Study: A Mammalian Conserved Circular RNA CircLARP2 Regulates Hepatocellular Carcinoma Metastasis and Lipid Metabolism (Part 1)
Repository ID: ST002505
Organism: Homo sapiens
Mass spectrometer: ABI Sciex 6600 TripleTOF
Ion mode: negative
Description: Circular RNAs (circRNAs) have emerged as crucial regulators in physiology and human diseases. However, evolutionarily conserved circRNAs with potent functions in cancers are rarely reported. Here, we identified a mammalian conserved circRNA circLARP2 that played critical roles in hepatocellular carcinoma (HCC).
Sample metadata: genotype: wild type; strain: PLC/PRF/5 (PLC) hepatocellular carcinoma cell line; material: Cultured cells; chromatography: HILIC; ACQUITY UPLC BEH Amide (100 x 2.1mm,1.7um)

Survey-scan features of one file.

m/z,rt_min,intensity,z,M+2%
876.6160,10.43,2.1e5,-,-
888.6489,10.45,6.2e5,-,-
1548.1593,10.45,3.9e5,-,-
1624.1527,10.47,5.2e5,-,-
1488.1050,10.47,5.0e5,1,-
1546.1392,10.47,2.3e5,-,-
1632.1447,10.48,6.5e5,-,-
1572.1617,10.48,4.5e5,-,-
826.6000,10.48,3.2e5,-,-
1434.0873,10.48,2.6e5,-,-
714.5479,10.50,4.9e5,-,-
582.5131,10.50,4.3e5,-,-
1574.1731,10.50,3.4e5,-,-
255.2335,10.50,2.8e5,-,-
1534.1351,10.51,8.8e5,-,-
913.5845,10.51,8.2e5,1,-
1633.1538,10.53,8.6e5,-,-
794.5520,10.53,6.3e5,-,-
934.5385,10.54,5.4e5,-,-
201.2718,10.54,4.4e5,-,-
745.5046,10.56,1.2e6,-,-
850.5868,10.57,6.9e5,-,-
281.2493,10.59,8.1e5,-,-
1458.0932,10.60,6.4e5,1,-
800.5848,10.61,1.1e6,-,-
700.5254,10.61,1.0e6,-,-
1614.1719,10.61,7.6e5,1,-
1649.1624,10.61,4.7e5,-,-
1485.1135,10.61,6.5e5,-,-
802.6209,10.61,5.6e5,-,-
1640.1946,10.63,5.2e5,1,-
787.5530,10.63,3.9e5,-,-
701.5159,10.64,1.2e6,-,-
801.6188,10.64,6.4e5,-,-
1582.0959,10.64,5.5e5,-,-
858.5288,10.64,5.4e5,1,-
826.5664,10.64,2.8e5,-,-
1600.1790,10.64,2.8e5,1,-
830.1758,10.66,1.1e6,-,-
1510.1248,10.66,3.6e5,-,-
830.1380,10.68,1.2e6,-,-
906.6267,10.68,9.5e5,1,-
716.5628,10.68,8.7e5,1,-
1684.1772,10.68,4.3e5,1,-
868.6114,10.68,4.1e5,-,-
1368.1080,10.69,1.2e6,1,48
786.5444,10.69,4.8e5,-,-
1328.0576,10.69,4.2e5,-,-
820.5638,10.69,4.0e5,-,-
960.5527,10.69,3.5e5,-,-
1527.1223,10.71,3.6e5,-,-
1342.0931,10.72,3.8e5,-,-
650.5001,10.72,3.6e5,-,-
572.4841,10.74,7.1e5,1,-
1560.1413,10.74,4.2e5,1,-
1286.0446,10.74,2.7e5,-,-
966.5672,10.74,2.0e5,-,-
901.5839,10.75,8.8e5,1,-
1534.1264,10.75,8.0e5,-,-
1522.1277,10.75,3.0e5,1,-
1554.1469,10.75,2.5e5,-,-
1496.1086,10.75,2.4e5,-,-
852.6141,10.77,4.7e5,-,-
1642.2051,10.77,3.0e5,1,-
742.5780,10.77,2.1e5,-,-
842.5349,10.77,2.0e5,-,-
826.6009,10.79,8.0e5,1,-
816.5180,10.79,5.6e5,1,-
932.6421,10.79,5.5e5,1,25
1648.1986,10.79,5.1e5,1,64
930.5891,10.79,5.0e5,1,-
1508.1127,10.79,4.6e5,1,-
860.5686,10.79,3.8e5,1,-
673.5045,10.79,3.4e5,1,-
786.5675,10.79,2.7e5,-,-
1622.1750,10.79,2.4e5,1,95
1601.1788,10.79,2.1e5,-,-
850.6018,10.79,2.0e5,-,-
888.6161,10.80,4.8e5,-,-
206.9728,10.80,3.0e5,-,-
1580.1746,10.80,3.0e5,-,-
660.4992,10.82,8.6e5,1,-
957.5717,10.82,6.1e5,1,-
1675.1852,10.82,3.6e5,1,63
1604.1846,10.82,2.5e5,1,-
836.5430,10.82,1.4e5,-,-
796.5888,10.84,8.8e5,1,-
1511.1240,10.84,4.0e5,-,-
1467.0655,10.84,3.5e5,-,-
924.5975,10.84,3.3e5,1,-
753.5652,10.84,2.4e5,-,-
1466.0651,10.84,2.0e5,-,-
1607.1148,10.85,3.8e5,1,-
789.6186,10.85,2.5e5,-,-
886.5816,10.85,2.4e5,-,-
754.5413,10.87,1.2e6,1,-
1507.0758,10.87,3.7e5,-,-
1464.1035,10.87,3.6e5,1,-
562.5219,10.87,3.1e5,-,-
730.5414,10.87,2.6e5,-,-
1570.1076,10.87,2.1e5,1,-
852.5025,10.87,1.8e5,-,-
846.4844,10.88,7.9e5,1,-
1456.0425,10.88,7.0e5,1,31
1442.0621,10.88,4.8e5,1,-
1530.1430,10.88,4.6e5,-,-
1490.1236,10.90,1.1e6,1,50
853.6499,10.90,9.3e5,1,-
281.2495,10.90,7.8e5,-,-
726.5927,10.90,5.4e5,1,-
1445.1273,10.90,3.1e5,-,-
255.2336,10.90,2.0e5,-,-
716.1566,10.92,7.7e5,-,-
842.5923,10.92,4.5e5,-,-
1404.0465,10.92,3.7e5,1,-
877.5837,10.93,4.1e5,1,-
1480.0812,10.93,3.6e5,-,-
1506.0735,10.93,3.1e5,-,-
1430.0652,10.93,2.6e5,-,-
1482.0592,10.93,2.5e5,1,-
800.5842,10.95,5.4e5,-,-
1455.0682,10.95,3.5e5,-,-
1469.0815,10.95,3.2e5,-,-
1528.1374,10.97,8.3e5,1,-
766.9262,10.97,4.7e5,1,-
1552.1373,10.97,4.1e5,1,107
766.1369,10.97,3.5e5,-,-
1517.1394,10.98,7.1e5,-,-
1560.1067,10.98,4.4e5,1,-
743.1641,10.98,4.4e5,-,-
1540.1385,10.98,4.2e5,1,-
1532.0772,10.98,3.5e5,1,-
1508.0774,10.98,3.0e5,-,-
217.8168,10.98,2.8e5,-,-
1526.1211,10.98,2.3e5,1,-
1431.0688,10.98,2.3e5,-,-
835.5327,10.99,9.3e5,-,-
872.4990,10.99,5.2e5,1,-
742.9101,11.01,8.9e5,1,-
906.6281,11.01,6.1e5,1,-
742.1548,11.03,7.0e5,-,-
1475.5029,11.03,3.2e5,2,-
732.5593,11.03,2.8e5,-,-
762.9526,11.03,2.1e5,-,-
282.2525,11.03,1.4e5,-,-
1516.1362,11.04,5.7e5,-,-
830.5572,11.04,5.6e5,1,-
1463.0008,11.04,3.7e5,-,-
1480.1394,11.04,3.3e5,-,-
231.9320,11.04,3.2e5,-,-
367.3593,11.04,2.5e5,-,-
840.5776,11.04,1.7e5,-,-
1506.1534,11.06,1.1e6,1,-
1626.9549,11.06,4.7e5,1,54
788.1627,11.06,4.7e5,-,-
827.6041,11.06,3.5e5,-,-
842.6219,11.06,3.5e5,-,-
1556.1456,11.06,1.8e5,-,-
880.6092,11.08,7.9e5,1,-
729.5098,11.08,2.5e5,-,-
873.6735,11.09,6.5e5,1,-
1512.1354,11.09,5.8e5,-,-
918.5416,11.09,3.1e5,-,-
884.6336,11.09,2.7e5,-,-
1253.7590,11.11,8.6e5,1,26
1558.1861,11.11,7.9e5,1,-
1600.1891,11.11,4.4e5,1,67
1583.1899,11.11,3.7e5,1,-
797.5943,11.11,3.0e5,-,-
1610.2117,11.11,2.1e5,-,-
1508.1661,11.12,1.2e6,1,-
1588.2005,11.12,7.0e5,1,-
1379.8461,11.12,4.6e5,1,-
779.5812,11.12,4.1e5,-,-
596.5288,11.12,2.2e5,-,-
876.6152,11.12,1.9e5,-,-
784.5899,11.14,1.1e6,-,-
538.5224,11.14,1.0e6,1,-
704.5268,11.14,7.3e5,1,-
1548.1500,11.14,7.1e5,1,-
886.5828,11.14,5.1e5,1,-
893.6502,11.14,4.1e5,-,-
1227.7450,11.14,2.8e5,1,-
1614.2053,11.14,2.6e5,-,-
847.6600,11.14,1.9e5,-,-
742.9261,11.14,1.2e5,-,-
1494.1334,11.16,1.1e6,1,61
774.1569,11.16,4.1e5,-,-
1574.1688,11.16,3.3e5,1,90
852.6163,11.16,3.0e5,-,-
1315.0828,11.16,1.9e5,-,-
464.3167,11.16,1.6e5,-,-
1543.1586,11.16,1.4e5,-,-
1544.1481,11.17,7.7e5,1,63
1551.0930,11.17,7.0e5,1,-
1585.2035,11.17,3.6e5,-,-
904.5058,11.17,3.4e5,1,-
882.5860,11.17,3.2e5,1,-
913.6024,11.17,2.0e5,-,-
814.1740,11.17,1.7e5,-,-
841.6508,11.19,8.7e5,1,-
892.6471,11.19,6.8e5,-,-
785.5926,11.19,6.5e5,-,-
1484.1655,11.19,2.4e5,-,-
760.5173,11.19,1.7e5,-,-
1560.1997,11.21,7.9e5,1,-
1489.1460,11.21,7.0e5,-,-
1565.1997,11.21,6.9e5,1,-
832.5691,11.21,4.8e5,1,-
868.6047,11.21,2.4e5,-,-
217.8124,11.21,1.9e5,-,-
1590.2122,11.22,5.6e5,1,58
912.5991,11.22,2.6e5,-,-
1578.1790,11.22,2.2e5,-,-
1603.1959,11.22,1.5e5,-,-
1470.1328,11.24,7.5e5,1,47
790.2094,11.24,5.7e5,1,-
793.5222,11.24,2.2e5,-,-
791.0177,11.26,7.2e5,1,-
1476.1447,11.26,2.0e5,1,-
920.5579,11.27,5.0e5,1,-
1497.1490,11.27,4.1e5,1,-
840.5784,11.27,2.5e5,-,-
1500.1484,11.27,1.9e5,-,-
1604.1882,11.29,5.6e5,1,57
915.6008,11.29,5.2e5,1,-
874.5633,11.29,2.0e5,-,-
1577.1917,11.29,1.9e5,-,-
1523.1646,11.30,8.9e5,1,24
828.6162,11.30,3.1e5,1,-
1104.7459,11.30,2.5e5,1,-
929.6169,11.30,2.0e5,-,-
1024.6649,11.32,6.9e5,1,-
926.5775,11.32,3.8e5,1,-
550.5231,11.32,3.4e5,-,-
848.5548,11.32,1.0e5,-,-
713.5352,11.34,7.2e5,-,-
828.5767,11.34,4.0e5,-,-
1586.2181,11.34,3.6e5,1,-
1630.2023,11.34,3.0e5,1,-
816.1908,11.34,1.2e5,-,-
203.0601,11.34,1.2e5,-,-
862.6013,11.34,1.2e5,-,-
1124.7364,11.36,1.1e6,1,30
844.5507,11.36,5.9e5,1,-
716.5630,11.36,3.7e5,1,-
1078.7289,11.36,2.4e5,1,-
1612.2314,11.36,2.3e5,1,-
952.5877,11.36,2.0e5,-,-
908.5990,11.36,2.0e5,-,-
904.6057,11.36,2.0e5,-,-
854.6327,11.36,1.5e5,-,-
578.5179,11.36,1.4e5,-,-
883.5907,11.36,9.9e4,-,-
584.5281,11.37,1.2e6,1,10
1466.9143,11.37,9.0e5,1,39
959.5304,11.37,6.5e5,2,-
704.5266,11.37,5.7e5,1,-
762.5439,11.37,4.5e5,1,-
206.9729,11.37,4.1e5,-,-
1548.1813,11.37,3.3e5,1,-
538.5226,11.37,3.1e5,-,-
876.6172,11.37,2.6e5,-,-
1217.7921,11.37,2.5e5,1,-
865.5813,11.37,1.9e5,1,-
946.5752,11.37,1.8e5,-,-
871.5788,11.37,9.5e4,-,-
891.5996,11.39,1.1e6,1,18
1420.1163,11.39,3.5e5,1,-
1514.1541,11.39,2.7e5,1,-
872.5679,11.39,1.8e5,-,-
249.9784,11.39,1.4e5,-,-
742.5049,11.40,7.2e5,1,-
739.5503,11.40,5.5e5,-,-
932.6421,11.40,5.2e5,1,-
860.5468,11.40,4.7e5,1,-
747.5195,11.40,9.9e4,-,-
1171.7877,11.40,9.7e4,-,-
1446.1330,11.42,1.1e6,1,47
1472.1511,11.42,6.9e5,1,44
836.5460,11.42,5.4e5,1,20
826.6007,11.42,4.4e5,1,-
1440.8999,11.42,4.3e5,1,42
1540.1512,11.42,2.6e5,1,-
829.5817,11.42,1.9e5,-,-
1376.0530,11.44,6.0e5,1,39
906.6274,11.44,5.5e5,1,-
801.5756,11.44,4.9e5,-,-
231.9321,11.44,4.5e5,-,-
836.5076,11.44,4.1e5,1,-
1263.8347,11.44,2.9e5,1,-
1494.0963,11.44,2.9e5,1,-
1445.1010,11.44,2.3e5,-,-
1492.0618,11.44,1.4e5,-,-
1398.0340,11.44,1.4e5,-,-
758.4911,11.44,1.3e5,-,-
830.4913,11.45,1.0e6,1,12
1424.0524,11.45,9.8e5,1,43
1470.0961,11.45,8.0e5,1,-
1130.7640,11.45,3.7e5,1,-
898.4775,11.45,1.8e5,-,-
815.5637,11.45,1.2e5,-,-
798.5315,11.47,5.8e5,1,-
1512.1390,11.47,2.8e5,1,-
436.2845,11.47,2.7e5,-,-
784.4930,11.47,2.1e5,-,-
1486.0215,11.47,1.8e5,-,-
255.2335,11.47,1.5e5,-,-
700.8853,11.49,8.7e5,1,-
281.2495,11.49,6.9e5,1,-
701.2036,11.49,4.3e5,-,-
743.5808,11.49,2.0e5,-,-
1237.8201,11.49,1.8e5,-,-
852.6155,11.49,1.7e5,-,-
418.2741,11.49,1.6e5,-,-
1486.1280,11.49,1.6e5,-,-
844.6507,11.49,1.5e5,-,-
890.6352,11.50,4.7e5,1,-
701.8632,11.50,4.2e5,-,-
880.5062,11.50,2.7e5,-,-
797.5925,11.50,2.5e5,-,-
814.5136,11.50,2.2e5,-,-
719.5820,11.50,1.7e5,-,-
217.8061,11.50,1.7e5,-,-
886.5188,11.50,1.7e5,-,-
818.5350,11.52,1.1e6,1,26
1458.0992,11.52,6.3e5,1,64
1482.0983,11.52,4.6e5,1,59
1502.0969,11.52,4.4e5,1,86
934.6592,11.52,4.1e5,-,-
1474.0624,11.52,3.9e5,1,39
750.1746,11.52,2.8e5,-,-
1508.1179,11.52,2.5e5,1,-
890.5915,11.52,2.3e5,-,-
879.6360,11.52,2.1e5,-,-
1520.1098,11.52,1.6e5,-,-
236.1059,11.52,1.2e5,-,-
1478.9147,11.53,3.0e5,1,-
1367.8457,11.53,3.0e5,-,-
1528.1189,11.53,2.7e5,-,-
750.9319,11.53,2.6e5,-,-
1530.1222,11.53,2.0e5,1,-
1500.0802,11.53,1.9e5,-,-
1450.0675,11.55,3.5e5,1,-
726.9154,11.55,2.8e5,1,-
1499.1661,11.55,1.8e5,-,-
908.6429,11.57,1.1e6,1,28
738.5479,11.57,1.0e6,-,-
1455.0988,11.57,8.4e5,1,-
844.5500,11.57,5.0e5,1,-
730.5757,11.57,5.0e5,-,-
1462.1279,11.57,4.8e5,1,50
1431.0966,11.57,3.7e5,-,-
878.6318,11.57,3.0e5,-,-
718.5777,11.57,3.0e5,-,-
726.8937,11.57,2.5e5,-,-
935.6608,11.57,2.3e5,-,-
824.5451,11.57,1.7e5,-,-
1477.0817,11.57,1.3e5,-,-
814.5642,11.57,1.2e5,-,-
676.5310,11.59,9.5e5,1,-
864.6157,11.59,7.8e5,1,-
856.5050,11.59,3.3e5,1,-
726.1955,11.59,2.6e5,-,-
1488.1416,11.60,1.2e6,1,62
942.6924,11.60,5.7e5,1,-
874.5829,11.60,5.1e5,1,-
1538.1561,11.60,3.6e5,1,97
1485.1784,11.60,3.4e5,1,59
943.6318,11.60,2.6e5,1,-
1557.1520,11.60,2.1e5,-,-
233.1552,11.60,1.3e5,-,-
1583.1491,11.60,1.2e5,-,-
1514.1565,11.62,1.2e6,1,53
897.6370,11.62,7.3e5,1,-
923.6333,11.62,2.9e5,1,-
1511.1948,11.62,2.9e5,-,-
1564.1740,11.62,2.7e5,1,-
765.5635,11.62,2.1e5,-,-
872.6266,11.62,2.0e5,-,-
896.6410,11.62,2.0e5,-,-
781.6006,11.62,1.6e5,-,-
916.6771,11.63,4.0e5,1,-
745.5623,11.63,1.2e5,-,-
704.5496,11.65,7.7e5,1,-
1617.2564,11.65,7.6e5,1,60
1594.2066,11.65,6.1e5,1,48
1491.1594,11.65,3.2e5,1,-
763.5701,11.65,1.6e5,-,-
854.6298,11.65,1.3e5,-,-
1591.2341,11.67,7.6e5,1,56
742.5792,11.67,6.3e5,-,-
1249.8211,11.67,5.6e5,1,-
1688.2118,11.67,5.4e5,-,-
963.5716,11.67,3.9e5,-,-
823.5840,11.67,3.3e5,-,-
1484.9228,11.67,2.1e5,-,-
1604.2147,11.67,2.1e5,-,-
1616.2267,11.67,1.4e5,-,-
828.6183,11.68,8.9e5,-,-
